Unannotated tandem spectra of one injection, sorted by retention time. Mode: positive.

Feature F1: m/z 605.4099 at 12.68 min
265.204 <19>
267.305 <8>
509.250 <8>
520.115 <5>
531.483 <10>
545.243 <7>
546.412 <24>
547.456 <100>
560.955 <8>
569.347 <6>
575.617 <5>
587.186 <17>
588.287 <15>

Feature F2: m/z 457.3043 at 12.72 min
156.084 <32>
157.167 <14>
251.144 <8>
372.064 <25>
396.973 <9>
399.239 <100>
411.218 <4>
413.050 <7>
439.271 <36>
440.128 <6>

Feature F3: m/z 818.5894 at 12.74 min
414.452 <7>
464.367 <7>
474.044 <6>
627.348 <5>
632.067 <14>
633.710 <100>
651.307 <10>
690.989 <9>
700.631 <5>
701.369 <5>
714.182 <8>
718.735 <6>
720.721 <28>
721.812 <8>
725.171 <9>
726.310 <7>
731.697 <30>
745.377 <8>
758.321 <8>
774.706 <11>
800.424 <18>
801.417 <34>

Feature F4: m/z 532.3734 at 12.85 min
121.065 <9>
165.091 <11>
177.112 <6>
209.117 <5>
233.190 <10>
277.216 <17>
319.110 <6>
375.171 <100>
403.233 <4>
431.234 <65>
487.295 <14>

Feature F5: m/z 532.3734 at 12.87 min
431.215 <21>
487.278 <100>
515.382 <83>

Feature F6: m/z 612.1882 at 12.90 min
149.045 <19>
215.141 <11>
221.084 <34>
223.052 <24>
223.082 <10>
239.095 <17>
271.204 <15>
279.114 <64>
281.051 <11>
285.008 <27>
286.009 <10>
287.007 <22>
299.061 <17>
301.056 <9>
335.178 <12>
355.070 <56>
356.069 <26>
357.067 <100>
402.981 <12>
417.033 <13>
539.096 <40>
595.159 <18>

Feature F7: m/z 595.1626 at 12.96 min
271.150 <12>
279.165 <15>
335.121 <41>
389.066 <4>
407.101 <5>
415.231 <21>
457.351 <12>
483.173 <13>
509.163 <9>
539.120 <100>
540.134 <7>
565.176 <25>
566.166 <12>
577.414 <7>
587.079 <5>

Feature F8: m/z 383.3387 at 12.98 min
159.140 <4>
247.203 <5>
263.114 <7>
271.126 <24>
323.056 <19>
325.225 <100>
327.117 <20>
339.202 <5>
340.053 <5>
351.210 <7>
365.232 <49>

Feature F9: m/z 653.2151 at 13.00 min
291.351 <13>
423.306 <11>
437.424 <9>
531.451 <20>
546.323 <9>
555.352 <15>
563.235 <13>
568.056 <28>
571.080 <9>
578.505 <9>
590.201 <15>
592.351 <10>
593.309 <31>
597.333 <100>
607.483 <19>
609.297 <24>
616.501 <15>
617.432 <9>
634.412 <19>
635.327 <83>
636.472 <72>
637.289 <9>

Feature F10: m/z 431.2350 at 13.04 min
98.984 <100>
208.953 <31>
210.950 <16>
319.109 <7>
320.919 <5>
375.171 <19>

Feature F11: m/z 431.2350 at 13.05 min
208.888 <7>
318.893 <34>
320.898 <68>
375.140 <100>
413.201 <5>

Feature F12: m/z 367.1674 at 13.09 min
249.088 <76>
367.166 <100>

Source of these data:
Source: Homo sapiens
MS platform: LTQ Orbitrap Velos
Material: cultured lung cells, lipid extract
Time: 7 h
Treatment: mock infection
Strain: Calu-3
Method: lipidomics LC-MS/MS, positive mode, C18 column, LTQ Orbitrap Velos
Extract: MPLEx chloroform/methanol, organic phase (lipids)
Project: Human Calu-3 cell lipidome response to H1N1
